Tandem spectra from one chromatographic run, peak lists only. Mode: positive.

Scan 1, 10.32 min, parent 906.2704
74.1003	2
102.1282	10
355.0808	3
429.0841	3
550.4803	3
578.5028	2
599.8728	2
602.8252	5
606.8663	3
608.8596	1
623.5051	2
625.5227	1
887.9238	2
906.2769	100

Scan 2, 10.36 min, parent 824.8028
523.4701	6
524.4755	14
525.4771	13
549.4877	25
550.4913	80
551.4951	100
552.5065	35
553.5103	36
578.5217	15
579.5249	20

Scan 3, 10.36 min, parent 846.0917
184.0723	54
523.4595	10
536.5991	45
536.6204	41
547.4573	26
549.4759	17
549.5001	30
550.4785	13
551.5102	29
573.4899	45
575.4987	69
661.6048	100
828.8343	14
829.7169	15

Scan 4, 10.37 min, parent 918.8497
88.1132	5
612.8856	9
613.8918	100
614.8967	47
918.8481	22

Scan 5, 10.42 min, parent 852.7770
536.6011	2
551.4961	5
552.4987	6
553.5049	6
554.5165	3
555.5184	1
576.4964	3
577.5089	9
578.5140	14
579.5176	13
580.5205	5
581.5353	3
817.6866	1
852.7802	100

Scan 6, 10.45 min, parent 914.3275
608.8603	5
609.8655	45
610.8722	49
611.8787	39
612.8849	23
613.8906	10
914.3253	100

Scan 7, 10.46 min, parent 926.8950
536.6125	100
599.5026	33
601.5196	37
603.5348	36
627.5346	90
629.5498	70
631.5656	8
891.7800	7
909.7916	55

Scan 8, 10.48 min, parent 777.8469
102.1274	15
284.3070	5
340.3575	9
537.6122	11
662.6158	13
676.7388	100
690.7529	96
724.7662	4
777.8389	56

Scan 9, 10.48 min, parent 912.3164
606.8432	1
607.8560	20
608.8611	23
609.8658	20
610.8715	16
611.8801	12
612.8845	6
613.8969	3
912.3169	100

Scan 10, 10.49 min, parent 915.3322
609.8701	4
610.8746	37
611.8813	41
612.8874	26
613.8923	10
915.3353	100

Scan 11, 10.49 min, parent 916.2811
610.8749	10
611.8815	100
612.8877	94
613.8920	39
614.8997	4

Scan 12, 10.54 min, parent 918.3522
612.8846	11
613.8922	86
614.8970	10
918.3539	100

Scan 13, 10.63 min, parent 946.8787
59.0626	1
88.1128	11
603.5345	1
604.5433	1
610.8764	1
611.8790	2
612.8833	1
641.9287	1
642.9349	2
643.9413	3
644.9429	1
946.8745	100

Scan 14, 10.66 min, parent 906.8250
602.5242	1
603.5324	3
604.5370	7
605.5392	16
606.5441	19
607.5499	12
608.5594	2
609.5646	2
633.5683	1
889.8002	3
906.8273	100

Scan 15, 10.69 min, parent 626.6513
309.2440	6
327.2588	4
590.6602	100
609.4931	8
609.5182	6

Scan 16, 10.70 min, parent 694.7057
323.3314	6
337.3456	5
379.3933	11
579.5323	94
634.6317	4
676.6977	29
694.7066	100

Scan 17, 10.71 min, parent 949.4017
612.8857	13
613.8928	7
643.9239	2
644.9398	35
645.9515	19
881.7747	2
933.7935	2
949.3991	100

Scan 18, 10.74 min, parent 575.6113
81.0699	5
149.0220	38
150.0245	19
205.0838	27
206.0964	16
279.1610	50
280.1618	41
284.3287	16
312.3582	4
340.3772	5
557.6062	5
564.6447	100
566.0174	8
566.1982	7

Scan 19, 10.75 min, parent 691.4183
301.1411	28
413.2669	100
691.4211	30

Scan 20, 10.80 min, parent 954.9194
564.6451	100
633.5811	12
653.5516	5
937.8261	6

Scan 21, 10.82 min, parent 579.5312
301.1414	98
579.5350	100

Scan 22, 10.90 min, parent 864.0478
563.5372	41
564.5433	86
577.5258	10
578.5270	17
589.5542	44
590.5568	100
592.5740	6
846.7960	27

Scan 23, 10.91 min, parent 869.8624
579.5331	12
580.5382	53
581.5414	100
582.5441	79
591.6611	5

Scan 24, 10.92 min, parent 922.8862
74.0987	72
577.5175	35
579.5199	62
605.5456	32
606.5428	87
607.5270	40
607.5652	40
620.5674	64
621.5591	100
622.5711	72
622.6066	48
649.6127	33
737.6233	44
873.8417	28

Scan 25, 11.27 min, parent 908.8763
495.4375	2
523.4675	4
551.5115	4
563.5585	2
579.5369	8
607.5671	35
626.5234	2
635.5959	22
649.6042	3
649.6357	2
663.6328	8
850.6723	2
908.8641	100

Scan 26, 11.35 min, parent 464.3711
74.0977	55
88.1124	4
343.0239	3
404.0123	2
431.0905	5
447.1258	9
447.2057	4
464.3758	100

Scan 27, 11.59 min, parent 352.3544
74.0975	100
352.3564	81

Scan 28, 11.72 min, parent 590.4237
133.0850	2
165.0874	2
177.1159	3
265.1620	2
284.3325	3
291.2298	5
312.3625	2
326.3728	2
359.1950	1
441.3177	2
447.2540	3
573.3842	7
573.4093	12
590.4257	100

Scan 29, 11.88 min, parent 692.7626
282.3159	7
301.1404	27
302.1445	19
413.2670	53
414.2708	80
577.5206	58
692.7660	100

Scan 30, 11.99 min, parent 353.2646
74.0976	31
75.1010	8
226.9977	2
232.9186	1
248.9775	6
353.2645	100

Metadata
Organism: Mus musculus
Time: 24 weeks of age
Treatment: control diet
Strain: C57BL/6
Material: dorsal root ganglia
Project: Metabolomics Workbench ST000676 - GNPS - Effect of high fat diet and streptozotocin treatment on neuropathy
